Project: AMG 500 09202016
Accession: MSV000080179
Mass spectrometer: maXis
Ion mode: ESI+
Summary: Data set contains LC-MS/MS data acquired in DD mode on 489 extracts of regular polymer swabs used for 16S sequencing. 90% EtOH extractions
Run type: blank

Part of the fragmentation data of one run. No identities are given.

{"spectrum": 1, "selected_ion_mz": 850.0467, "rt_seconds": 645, "ms2": [[228.9116, 3], [245.9422, 5], [246.9223, 6], [543.9630, 4], [563.9606, 4], [655.9781, 3], [675.9809, 11], [808.0002, 100], [809.0037, 22], [850.0460, 20]]}

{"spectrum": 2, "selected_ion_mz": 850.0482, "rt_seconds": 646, "ms2": [[243.9486, 3], [245.9386, 6], [246.9209, 3], [247.9327, 4], [299.9250, 3], [655.9769, 4], [675.9811, 14], [808.0017, 100], [809.0071, 18], [850.0427, 13]]}

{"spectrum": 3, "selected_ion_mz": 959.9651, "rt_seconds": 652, "ms2": [[239.0997, 9], [292.9279, 9], [335.9197, 20], [366.9575, 10], [375.9173, 9], [394.1353, 11], [670.8006, 10], [700.6157, 13], [723.3942, 9], [957.9990, 100]]}

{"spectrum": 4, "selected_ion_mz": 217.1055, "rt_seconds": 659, "ms2": [[95.0876, 11], [106.9682, 17], [115.9540, 13], [135.1130, 12], [157.9677, 12], [172.8492, 17], [176.9838, 17], [184.1170, 11], [189.1653, 11], [217.1084, 100]]}

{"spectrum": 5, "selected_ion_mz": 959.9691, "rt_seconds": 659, "ms2": [[187.9501, 12], [245.9463, 11], [270.9379, 16], [345.9527, 10], [474.7624, 13], [660.6232, 10], [725.4625, 11], [789.9767, 11], [957.9901, 100], [959.9713, 24]]}

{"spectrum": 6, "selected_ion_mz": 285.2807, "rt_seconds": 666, "ms2": [[83.0883, 17], [85.0986, 12], [89.0592, 11], [97.1018, 16], [103.0768, 14], [185.0193, 14], [245.9890, 14], [263.0066, 12], [279.0026, 19], [285.2775, 100]]}

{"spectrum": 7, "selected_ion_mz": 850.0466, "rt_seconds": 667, "ms2": [[212.9136, 4], [243.9463, 5], [245.9358, 12], [246.9208, 4], [248.9266, 4], [299.9314, 4], [675.9756, 14], [808.0010, 100], [809.0056, 23], [850.0555, 10]]}

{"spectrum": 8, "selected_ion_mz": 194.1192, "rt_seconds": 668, "ms2": [[87.0446, 13], [99.0778, 16], [133.0884, 12], [135.0421, 9], [136.0485, 9], [156.9576, 11], [173.9941, 15], [190.0797, 15], [194.1192, 100]]}

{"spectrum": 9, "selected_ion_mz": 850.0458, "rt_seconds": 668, "ms2": [[175.9891, 4], [245.9376, 4], [246.9230, 5], [317.9353, 4], [319.9342, 4], [655.9777, 4], [675.9816, 13], [808.0003, 100], [809.0035, 21], [850.0414, 15]]}

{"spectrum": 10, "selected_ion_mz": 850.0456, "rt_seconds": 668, "ms2": [[246.9213, 5], [248.9151, 4], [297.9409, 3], [543.9536, 4], [563.9669, 5], [675.9778, 9], [693.9896, 4], [808.0018, 100], [809.0083, 16], [850.0367, 13]]}

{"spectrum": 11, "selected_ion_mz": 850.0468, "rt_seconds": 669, "ms2": [[245.9369, 8], [246.9209, 5], [247.9314, 3], [543.9579, 4], [563.9628, 2], [675.9801, 8], [808.0037, 100], [809.0087, 16], [809.9955, 3], [850.0427, 15]]}

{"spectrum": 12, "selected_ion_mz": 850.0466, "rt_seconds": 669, "ms2": [[185.9494, 4], [245.9383, 11], [246.9251, 5], [248.9144, 4], [563.9734, 4], [655.9839, 5], [675.9754, 6], [807.9983, 100], [809.0046, 11], [850.0397, 13]]}

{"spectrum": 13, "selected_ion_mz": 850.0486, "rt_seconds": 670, "ms2": [[245.9393, 8], [246.9183, 4], [299.9265, 3], [563.9732, 3], [655.9801, 3], [675.9805, 4], [808.0007, 100], [809.0088, 15], [810.0108, 4], [850.0521, 12]]}

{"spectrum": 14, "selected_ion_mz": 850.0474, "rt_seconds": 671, "ms2": [[227.9282, 7], [245.9381, 7], [246.9212, 5], [248.9173, 5], [543.9581, 4], [564.0065, 3], [675.9825, 12], [807.9977, 100], [809.0038, 21], [850.0467, 12]]}

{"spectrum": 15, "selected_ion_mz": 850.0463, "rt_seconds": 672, "ms2": [[175.9885, 4], [245.9425, 9], [344.9384, 3], [563.9580, 5], [655.9716, 4], [675.9849, 11], [695.9781, 4], [807.9995, 100], [809.0065, 16], [850.0465, 14]]}

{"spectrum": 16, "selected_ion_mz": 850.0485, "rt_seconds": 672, "ms2": [[245.9364, 8], [246.9201, 3], [319.9385, 3], [543.9650, 3], [563.9633, 3], [675.9890, 6], [808.0007, 100], [809.0005, 16], [810.0030, 3], [850.0475, 12]]}

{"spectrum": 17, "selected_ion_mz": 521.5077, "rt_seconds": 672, "ms2": [[210.9217, 14], [247.9338, 36], [395.4814, 23], [437.3148, 16], [451.4892, 41], [498.4547, 16], [498.4955, 100], [507.5025, 39], [507.9976, 20], [510.0093, 16]]}

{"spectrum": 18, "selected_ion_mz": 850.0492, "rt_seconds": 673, "ms2": [[245.9379, 21], [246.9291, 7], [248.9179, 11], [299.9286, 6], [319.9381, 6], [431.9551, 6], [675.9824, 10], [807.9988, 100], [809.0078, 25], [850.0501, 8]]}

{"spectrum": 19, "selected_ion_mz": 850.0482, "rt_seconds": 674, "ms2": [[185.9500, 4], [245.9387, 7], [246.9205, 5], [247.9343, 4], [299.9313, 3], [319.9374, 4], [675.9789, 9], [808.0009, 100], [809.0039, 13], [850.0442, 12]]}

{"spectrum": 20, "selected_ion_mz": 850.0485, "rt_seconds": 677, "ms2": [[227.9255, 8], [245.9373, 14], [246.9211, 8], [266.9314, 3], [319.9370, 5], [675.9814, 7], [808.0021, 100], [809.0068, 22], [810.0126, 4], [850.0467, 17]]}

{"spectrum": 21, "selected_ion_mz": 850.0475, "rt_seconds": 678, "ms2": [[175.9900, 3], [212.9151, 4], [245.9349, 9], [339.9454, 4], [359.9506, 4], [675.9761, 6], [808.0026, 100], [809.0054, 19], [810.0063, 4], [850.0463, 14]]}

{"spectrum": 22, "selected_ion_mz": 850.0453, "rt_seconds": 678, "ms2": [[175.9909, 3], [185.9521, 3], [243.9397, 5], [245.9389, 6], [246.9198, 4], [563.9715, 4], [675.9782, 8], [807.9988, 100], [808.9980, 17], [850.0445, 16]]}

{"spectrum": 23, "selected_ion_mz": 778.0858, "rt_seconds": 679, "ms2": [[125.0140, 10], [212.9246, 10], [246.9245, 11], [357.9650, 10], [561.9708, 19], [693.9910, 100], [695.0013, 13], [736.0225, 18], [758.8648, 10], [778.0967, 13]]}

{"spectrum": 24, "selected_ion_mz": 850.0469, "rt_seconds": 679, "ms2": [[175.9907, 5], [212.9165, 7], [245.9380, 13], [246.9207, 6], [247.9319, 6], [248.9129, 5], [675.9835, 14], [807.9980, 100], [809.0051, 14], [850.0556, 7]]}

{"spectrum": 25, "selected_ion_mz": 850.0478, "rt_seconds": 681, "ms2": [[175.9886, 4], [243.9387, 4], [245.9372, 12], [246.9237, 8], [247.9307, 4], [543.9570, 5], [675.9763, 12], [808.0020, 100], [809.0038, 12], [850.0451, 14]]}

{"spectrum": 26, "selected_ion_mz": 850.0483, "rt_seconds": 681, "ms2": [[245.9358, 14], [248.9177, 4], [319.9365, 4], [320.9298, 4], [543.9570, 5], [655.9685, 4], [675.9818, 10], [807.9993, 100], [808.9999, 18], [850.0549, 13]]}

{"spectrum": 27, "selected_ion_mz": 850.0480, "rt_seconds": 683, "ms2": [[232.9253, 4], [243.9462, 5], [245.9361, 11], [319.9333, 10], [543.9783, 4], [563.9715, 4], [675.9852, 11], [807.9980, 100], [809.0085, 18], [850.0463, 15]]}

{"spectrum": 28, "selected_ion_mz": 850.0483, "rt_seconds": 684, "ms2": [[227.9240, 7], [244.9225, 4], [245.9371, 10], [246.9190, 5], [299.9256, 5], [655.9791, 5], [675.9817, 12], [808.0004, 100], [808.9995, 15], [850.0406, 15]]}

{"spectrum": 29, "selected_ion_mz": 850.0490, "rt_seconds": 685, "ms2": [[164.9568, 2], [245.9357, 5], [451.9598, 4], [523.4804, 2], [543.9645, 3], [563.9670, 4], [675.9802, 10], [808.0015, 100], [809.0045, 20], [850.0453, 13]]}

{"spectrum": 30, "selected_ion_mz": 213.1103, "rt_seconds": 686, "ms2": [[90.9069, 18], [97.1007, 9], [133.0843, 13], [135.9704, 10], [146.9175, 10], [147.9946, 18], [155.9736, 12], [205.9105, 15], [207.0221, 13], [213.1090, 100]]}

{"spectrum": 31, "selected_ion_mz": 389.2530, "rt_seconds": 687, "ms2": [[122.9957, 8], [149.0189, 17], [165.0927, 12], [202.1243, 11], [215.1412, 10], [223.0666, 15], [273.0776, 8], [309.8500, 10], [325.2219, 8], [389.2505, 100]]}

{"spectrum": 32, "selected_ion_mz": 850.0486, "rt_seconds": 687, "ms2": [[245.9380, 11], [246.9233, 5], [299.9252, 5], [319.9330, 6], [339.9417, 5], [563.9847, 5], [675.9796, 11], [808.0009, 100], [809.0048, 19], [850.0537, 10]]}

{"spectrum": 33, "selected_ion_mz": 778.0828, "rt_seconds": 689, "ms2": [[236.9581, 17], [243.9413, 27], [317.9334, 18], [429.9510, 14], [541.9510, 13], [561.9901, 26], [579.9703, 17], [693.9943, 100], [694.9915, 38], [736.0468, 32]]}

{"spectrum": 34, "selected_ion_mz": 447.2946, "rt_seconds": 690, "ms2": [[98.9805, 5], [150.1015, 6], [168.8363, 6], [265.0927, 5], [310.2035, 5], [342.9881, 5], [397.9503, 6], [426.7571, 5], [445.2794, 14], [447.2938, 100]]}

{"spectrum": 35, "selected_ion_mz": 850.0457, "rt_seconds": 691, "ms2": [[245.9360, 7], [246.9194, 4], [299.2657, 3], [543.9643, 3], [563.9581, 4], [675.9787, 5], [676.9673, 3], [808.0005, 100], [809.0011, 17], [850.0453, 13]]}

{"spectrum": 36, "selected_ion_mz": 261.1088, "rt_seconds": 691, "ms2": [[86.0619, 11], [114.9463, 17], [131.0010, 11], [135.0064, 13], [139.0758, 18], [187.1329, 10], [199.1490, 12], [243.1288, 4], [261.1096, 100]]}

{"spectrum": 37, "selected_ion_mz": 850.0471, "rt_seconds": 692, "ms2": [[227.9586, 5], [236.9617, 5], [245.9355, 11], [246.9223, 9], [247.9369, 6], [431.9554, 5], [675.9866, 9], [808.0004, 100], [809.0014, 22], [850.0494, 20]]}

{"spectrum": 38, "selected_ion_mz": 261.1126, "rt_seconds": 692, "ms2": [[81.0695, 14], [101.9481, 15], [121.0602, 16], [159.0427, 15], [160.0423, 12], [172.9962, 11], [196.0049, 13], [239.1107, 10], [259.0627, 6], [261.1090, 100]]}

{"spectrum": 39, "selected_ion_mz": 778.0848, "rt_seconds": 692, "ms2": [[249.9019, 16], [304.9816, 13], [449.9651, 11], [541.9619, 11], [561.9634, 15], [603.5314, 15], [693.9876, 100], [694.9936, 26], [736.0363, 42], [737.0482, 15]]}

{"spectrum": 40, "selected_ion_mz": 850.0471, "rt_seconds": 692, "ms2": [[212.9140, 4], [227.9237, 7], [245.9359, 9], [246.9223, 4], [299.9305, 4], [319.9343, 5], [675.9764, 13], [807.9999, 100], [809.0032, 19], [850.0438, 9]]}

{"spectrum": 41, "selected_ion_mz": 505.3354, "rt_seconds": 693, "ms2": [[103.0403, 5], [139.0492, 4], [217.0397, 6], [258.0519, 4], [267.0538, 5], [419.2449, 5], [463.1312, 4], [503.1515, 5], [503.3254, 15], [505.3346, 100]]}

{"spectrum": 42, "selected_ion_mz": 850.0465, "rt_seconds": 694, "ms2": [[175.9888, 5], [245.9364, 7], [246.9208, 5], [543.9563, 5], [563.9697, 6], [655.9689, 5], [675.9770, 14], [807.9992, 100], [809.0017, 14], [850.0546, 14]]}

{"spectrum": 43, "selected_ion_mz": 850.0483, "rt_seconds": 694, "ms2": [[175.9912, 3], [245.9393, 5], [299.2611, 3], [299.9274, 4], [319.9327, 3], [563.9664, 6], [675.9879, 9], [808.0015, 100], [808.9957, 17], [850.0427, 11]]}

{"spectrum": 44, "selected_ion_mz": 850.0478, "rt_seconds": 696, "ms2": [[175.9885, 4], [212.9197, 4], [245.9356, 5], [431.9505, 5], [523.4734, 4], [656.0000, 4], [675.9760, 11], [808.0009, 100], [809.0009, 15], [850.0417, 18]]}

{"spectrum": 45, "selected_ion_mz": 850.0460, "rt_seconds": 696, "ms2": [[175.9903, 4], [245.9361, 8], [246.9242, 8], [543.9549, 4], [675.9863, 9], [676.9904, 4], [808.0022, 100], [809.0070, 12], [810.0192, 4], [850.0502, 12]]}

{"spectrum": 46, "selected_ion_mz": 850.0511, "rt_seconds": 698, "ms2": [[245.9367, 11], [246.9214, 9], [299.2556, 5], [299.9263, 6], [523.4668, 5], [563.9625, 10], [675.9800, 8], [808.0004, 100], [809.0072, 17], [850.0468, 20]]}

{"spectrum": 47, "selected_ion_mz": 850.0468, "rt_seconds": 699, "ms2": [[175.9872, 4], [245.9338, 7], [248.9145, 6], [299.2558, 6], [299.9333, 7], [523.4722, 7], [675.9768, 9], [808.0010, 100], [808.9992, 20], [850.0462, 18]]}

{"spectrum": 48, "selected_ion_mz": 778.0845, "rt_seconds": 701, "ms2": [[127.0738, 7], [208.9248, 6], [243.9415, 18], [297.9413, 11], [579.9844, 7], [693.9959, 100], [694.9897, 24], [717.6411, 7], [736.0415, 62], [778.0944, 10]]}

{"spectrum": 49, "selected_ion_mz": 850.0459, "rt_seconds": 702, "ms2": [[245.9366, 10], [246.9223, 6], [248.9178, 4], [320.9189, 4], [339.9430, 4], [675.9690, 7], [676.9901, 4], [807.9993, 100], [809.0073, 20], [850.0558, 6]]}

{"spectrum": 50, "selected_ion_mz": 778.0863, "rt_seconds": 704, "ms2": [[175.1336, 12], [184.1260, 10], [541.9626, 16], [561.9769, 9], [603.5346, 14], [619.5907, 9], [693.9919, 100], [694.9944, 20], [736.0369, 50], [778.0963, 11]]}

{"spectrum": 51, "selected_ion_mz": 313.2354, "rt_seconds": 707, "ms2": [[98.1047, 7], [121.0980, 6], [133.0982, 7], [137.1288, 7], [185.1165, 6], [267.1885, 6], [267.2294, 7], [271.1625, 6], [277.2162, 23], [313.2317, 100]]}

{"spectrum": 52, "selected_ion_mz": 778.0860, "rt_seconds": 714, "ms2": [[183.9516, 9], [184.0755, 12], [243.9405, 9], [244.9265, 8], [541.9774, 10], [603.5340, 7], [693.9914, 100], [694.9927, 12], [736.0339, 23], [737.0565, 17]]}

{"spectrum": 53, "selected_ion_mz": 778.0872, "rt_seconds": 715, "ms2": [[236.9612, 8], [242.9321, 8], [243.9429, 18], [561.9681, 11], [603.5303, 13], [626.6841, 9], [693.9943, 100], [694.9992, 12], [736.0314, 31], [737.0485, 9]]}

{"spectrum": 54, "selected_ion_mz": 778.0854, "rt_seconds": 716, "ms2": [[184.0729, 25], [235.8055, 9], [243.9495, 10], [317.9428, 9], [603.5365, 10], [605.5437, 10], [693.9916, 100], [694.9899, 29], [736.0464, 20], [778.0815, 11]]}

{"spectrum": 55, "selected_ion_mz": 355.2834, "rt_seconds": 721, "ms2": [[105.0680, 4], [111.0823, 4], [121.0637, 4], [131.9704, 4], [168.8705, 4], [205.0460, 4], [231.9257, 4], [257.0583, 6], [293.2844, 4], [355.2823, 100]]}

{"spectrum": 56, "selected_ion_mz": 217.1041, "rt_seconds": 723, "ms2": [[159.1187, 10], [174.9566, 9], [190.9905, 7], [217.1075, 100]]}

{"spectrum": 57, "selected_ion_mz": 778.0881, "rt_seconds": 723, "ms2": [[89.0608, 9], [149.9487, 11], [184.0744, 17], [243.9420, 18], [297.9256, 14], [429.9641, 9], [693.9947, 100], [694.9879, 26], [736.0398, 46], [778.0925, 11]]}

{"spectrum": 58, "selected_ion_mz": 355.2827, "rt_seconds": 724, "ms2": [[115.9618, 10], [117.0746, 10], [148.0882, 11], [158.9639, 10], [230.1366, 11], [231.1258, 13], [326.7921, 9], [331.3060, 13], [331.8280, 9], [355.2836, 100]]}

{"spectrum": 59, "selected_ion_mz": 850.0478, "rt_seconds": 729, "ms2": [[175.9879, 5], [245.9383, 9], [246.9209, 5], [248.9162, 3], [563.9628, 4], [675.9805, 4], [693.9922, 4], [808.0021, 100], [809.0054, 15], [850.0466, 16]]}

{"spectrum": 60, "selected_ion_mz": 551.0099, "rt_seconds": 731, "ms2": [[74.9314, 29], [115.9638, 61], [117.9618, 27], [133.9693, 61], [175.9915, 31], [247.9333, 52], [451.4713, 31], [481.4854, 27], [526.9907, 100], [527.9974, 66]]}

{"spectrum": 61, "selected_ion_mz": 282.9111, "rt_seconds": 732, "ms2": [[113.9699, 23], [200.8741, 28], [209.8862, 19], [226.8932, 14], [227.9050, 14], [241.8849, 39], [249.9053, 19], [254.8882, 13], [259.8901, 100], [260.8945, 16]]}

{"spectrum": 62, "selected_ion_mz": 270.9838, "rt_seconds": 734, "ms2": [[115.9633, 31], [132.9922, 28], [135.8967, 19], [139.9874, 25], [141.0541, 24], [152.9766, 45], [194.9966, 25], [229.9546, 54], [247.9664, 100], [270.9875, 31]]}

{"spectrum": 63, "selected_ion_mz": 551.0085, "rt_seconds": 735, "ms2": [[115.9623, 88], [117.9589, 36], [133.9713, 100], [472.9873, 36], [480.9887, 31], [526.9984, 38], [527.9932, 65], [528.9902, 31], [536.9995, 81], [537.9940, 83]]}

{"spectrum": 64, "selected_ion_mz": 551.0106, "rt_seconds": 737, "ms2": [[95.0118, 34], [115.9609, 64], [133.9704, 43], [480.9900, 32], [481.9892, 25], [526.9923, 54], [527.9919, 83], [528.9905, 31], [536.9944, 100], [537.9999, 37]]}

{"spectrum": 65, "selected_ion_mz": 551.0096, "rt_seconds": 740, "ms2": [[115.9596, 75], [133.9687, 100], [135.9706, 37], [151.9774, 49], [245.9341, 31], [247.9327, 45], [321.9358, 34], [527.4960, 31], [528.0074, 73], [537.0003, 57]]}

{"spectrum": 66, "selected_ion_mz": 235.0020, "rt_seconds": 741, "ms2": [[99.9861, 100], [117.9981, 48], [136.0112, 18], [169.9480, 9], [170.9568, 9], [188.9618, 11], [193.9734, 9], [206.9793, 30], [211.9820, 12], [229.9945, 92]]}

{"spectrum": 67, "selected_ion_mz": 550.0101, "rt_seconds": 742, "ms2": [[113.9619, 22], [133.9703, 100], [228.9154, 27], [229.9239, 23], [245.9433, 15], [247.9334, 26], [526.9954, 71], [527.9843, 23], [536.9969, 24], [537.5019, 27]]}

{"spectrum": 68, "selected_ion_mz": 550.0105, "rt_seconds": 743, "ms2": [[115.9604, 57], [133.9691, 100], [151.9812, 27], [229.9213, 26], [247.9340, 23], [481.9905, 15], [526.9937, 65], [527.9864, 17], [528.9863, 16], [537.0035, 35]]}

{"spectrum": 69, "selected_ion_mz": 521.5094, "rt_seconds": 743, "ms2": [[359.2418, 17], [395.4849, 18], [443.8326, 17], [451.4888, 57], [472.9185, 25], [487.8592, 24], [498.4896, 38], [507.5041, 100], [508.0105, 26], [520.0070, 18]]}

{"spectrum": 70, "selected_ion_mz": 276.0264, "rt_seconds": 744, "ms2": [[99.9863, 34], [117.9975, 9], [136.0096, 9], [193.9777, 5], [206.9767, 8], [211.9841, 25], [229.9942, 100], [248.0059, 19], [253.0158, 9], [274.2732, 8]]}

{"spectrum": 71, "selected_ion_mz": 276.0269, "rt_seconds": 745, "ms2": [[99.9871, 33], [117.9986, 22], [136.0080, 12], [188.9715, 7], [193.9736, 7], [206.9808, 19], [211.9863, 16], [229.9953, 100], [253.0113, 7], [274.2744, 11]]}

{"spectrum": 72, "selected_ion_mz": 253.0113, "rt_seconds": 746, "ms2": [[99.9861, 41], [115.9624, 37], [117.9584, 23], [117.9978, 33], [133.9720, 38], [136.0077, 38], [151.9812, 22], [211.9881, 34], [229.9948, 100], [247.9687, 21]]}

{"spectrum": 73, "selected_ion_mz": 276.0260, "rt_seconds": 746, "ms2": [[99.9859, 51], [117.9986, 35], [136.0099, 18], [152.9473, 9], [206.9758, 9], [211.9830, 23], [229.9956, 100], [230.9904, 13], [248.0045, 29], [253.0122, 18]]}

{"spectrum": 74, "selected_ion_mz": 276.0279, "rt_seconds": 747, "ms2": [[76.9688, 10], [99.9849, 19], [117.9973, 29], [136.0094, 12], [193.9722, 8], [211.9884, 9], [229.9945, 100], [248.0065, 19], [253.0106, 15], [274.2769, 16]]}

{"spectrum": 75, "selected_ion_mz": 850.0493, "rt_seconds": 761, "ms2": [[245.9379, 7], [247.9365, 3], [248.9172, 3], [543.9584, 2], [563.9727, 3], [675.9767, 6], [808.0022, 100], [809.0018, 16], [810.0114, 3], [850.0543, 12]]}

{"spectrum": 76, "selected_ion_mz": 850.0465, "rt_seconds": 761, "ms2": [[243.9405, 4], [245.9366, 7], [246.9230, 4], [248.9207, 3], [563.9644, 5], [675.9825, 9], [807.9985, 100], [809.0025, 26], [810.0045, 3], [850.0526, 17]]}

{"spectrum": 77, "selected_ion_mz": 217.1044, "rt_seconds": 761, "ms2": [[113.9644, 16], [133.9280, 12], [135.9232, 14], [151.9359, 9], [151.9818, 9], [196.1396, 12], [199.0994, 12], [203.0979, 19], [210.9026, 9], [217.1073, 100]]}

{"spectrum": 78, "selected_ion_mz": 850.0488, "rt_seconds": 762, "ms2": [[245.9382, 6], [246.9202, 6], [247.9351, 3], [655.9783, 4], [675.9781, 5], [693.9944, 3], [808.0012, 100], [809.0016, 23], [810.0082, 4], [850.0447, 13]]}

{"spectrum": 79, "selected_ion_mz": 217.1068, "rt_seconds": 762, "ms2": [[90.9476, 9], [92.9479, 13], [131.9740, 11], [132.9943, 15], [149.9807, 15], [151.9404, 30], [161.0580, 13], [165.9754, 16], [183.9721, 26], [217.1079, 100]]}

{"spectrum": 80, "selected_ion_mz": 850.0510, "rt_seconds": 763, "ms2": [[185.9507, 3], [227.9308, 3], [245.9382, 8], [248.9143, 6], [471.9622, 3], [655.9645, 3], [675.9801, 8], [808.0034, 100], [809.0019, 20], [850.0481, 14]]}

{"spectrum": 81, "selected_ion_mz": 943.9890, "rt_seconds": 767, "ms2": [[197.0158, 13], [445.1274, 14], [509.1106, 15], [522.8248, 15], [584.8937, 14], [634.8524, 16], [685.8850, 16], [769.8162, 18], [773.2944, 16], [943.9904, 100]]}

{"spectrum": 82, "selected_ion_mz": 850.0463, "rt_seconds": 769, "ms2": [[227.9327, 3], [245.9364, 9], [319.9344, 5], [543.9586, 4], [563.9693, 3], [675.9781, 10], [807.9991, 100], [809.0043, 27], [810.0078, 5], [850.0472, 14]]}

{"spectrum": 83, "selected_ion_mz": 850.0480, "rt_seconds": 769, "ms2": [[175.9899, 3], [212.9193, 3], [245.9377, 9], [246.9237, 5], [655.9802, 3], [675.9833, 5], [694.0011, 3], [808.0007, 100], [809.0027, 18], [850.0466, 17]]}

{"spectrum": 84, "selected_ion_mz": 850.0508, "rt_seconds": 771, "ms2": [[212.9177, 3], [245.9391, 6], [247.9380, 4], [317.9386, 3], [348.9742, 3], [675.9724, 7], [807.9119, 4], [808.0041, 100], [809.0035, 18], [850.0474, 16]]}

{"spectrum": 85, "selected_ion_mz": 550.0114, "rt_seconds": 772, "ms2": [[113.9652, 17], [115.9589, 80], [131.9733, 18], [133.9698, 100], [151.9792, 40], [247.9334, 25], [470.9843, 17], [496.4798, 13], [526.9902, 58], [527.9906, 12]]}

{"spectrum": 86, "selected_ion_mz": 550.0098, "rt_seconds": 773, "ms2": [[95.0103, 13], [113.9624, 17], [115.9597, 41], [133.9712, 100], [151.9832, 29], [247.9325, 39], [321.9344, 13], [526.9905, 53], [527.5003, 17], [536.9989, 19]]}

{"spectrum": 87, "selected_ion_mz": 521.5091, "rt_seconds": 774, "ms2": [[168.0241, 24], [404.4876, 26], [442.4940, 29], [451.4916, 35], [451.9874, 25], [498.4956, 56], [498.9984, 23], [507.4936, 100], [507.9937, 26], [508.5064, 28]]}

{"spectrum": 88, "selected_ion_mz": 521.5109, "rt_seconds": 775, "ms2": [[247.9455, 16], [257.9552, 19], [348.9952, 18], [442.4849, 39], [451.4926, 53], [453.9466, 27], [493.8925, 20], [498.4949, 81], [498.7108, 20], [507.4965, 100]]}

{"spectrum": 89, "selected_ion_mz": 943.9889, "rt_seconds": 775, "ms2": [[163.9608, 13], [321.9326, 12], [470.2554, 10], [485.8463, 11], [622.3026, 10], [647.0341, 11], [681.9996, 10], [783.8956, 11], [881.3411, 17], [943.9838, 100]]}

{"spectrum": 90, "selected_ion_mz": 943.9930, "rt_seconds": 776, "ms2": [[329.8344, 14], [418.2942, 18], [524.7936, 13], [571.5868, 11], [600.8269, 12], [731.1415, 15], [753.5255, 12], [880.0811, 14], [911.5698, 12], [943.9799, 100]]}

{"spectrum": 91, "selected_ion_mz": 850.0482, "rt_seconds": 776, "ms2": [[243.9405, 3], [245.9401, 6], [246.9265, 2], [359.9523, 2], [431.9420, 3], [563.9614, 2], [675.9814, 7], [808.0001, 100], [809.0067, 13], [850.0480, 14]]}

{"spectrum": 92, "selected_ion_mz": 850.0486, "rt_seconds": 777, "ms2": [[236.9594, 5], [245.9397, 10], [299.9346, 6], [543.9637, 6], [563.9659, 4], [675.9766, 6], [695.9882, 4], [808.0004, 100], [809.0037, 18], [850.0386, 12]]}

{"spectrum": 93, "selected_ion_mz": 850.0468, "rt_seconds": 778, "ms2": [[227.9292, 5], [245.9386, 9], [247.9333, 4], [320.9230, 4], [563.9658, 4], [675.9815, 8], [808.0033, 100], [809.0044, 18], [810.0079, 4], [850.0424, 18]]}

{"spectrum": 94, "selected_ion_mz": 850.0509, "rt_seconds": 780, "ms2": [[245.9374, 6], [246.9232, 7], [431.9465, 6], [543.9600, 4], [563.9669, 5], [675.9825, 13], [676.9885, 3], [693.9922, 4], [807.9983, 100], [809.0003, 13]]}

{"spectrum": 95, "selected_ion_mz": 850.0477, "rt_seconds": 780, "ms2": [[182.9693, 5], [227.9257, 5], [245.9372, 18], [248.9195, 6], [563.9759, 5], [583.9702, 7], [675.9827, 18], [676.9863, 5], [808.0016, 100], [808.9991, 17]]}

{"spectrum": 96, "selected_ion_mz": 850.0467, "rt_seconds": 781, "ms2": [[245.9408, 5], [246.9234, 8], [299.9277, 5], [563.9642, 3], [675.9818, 6], [693.9877, 4], [808.0006, 100], [808.9988, 13], [810.0091, 4], [850.0470, 12]]}

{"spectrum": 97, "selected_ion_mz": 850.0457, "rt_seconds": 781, "ms2": [[243.9423, 5], [245.9364, 12], [299.9253, 11], [357.9537, 6], [523.9573, 5], [675.9787, 15], [695.9998, 5], [807.9978, 100], [809.0005, 16], [850.0356, 9]]}

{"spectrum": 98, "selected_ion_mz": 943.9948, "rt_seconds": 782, "ms2": [[249.9046, 8], [412.7729, 7], [425.7823, 8], [427.3503, 7], [507.8614, 7], [590.8259, 11], [640.1943, 7], [698.5196, 11], [788.2504, 8], [943.9869, 100]]}
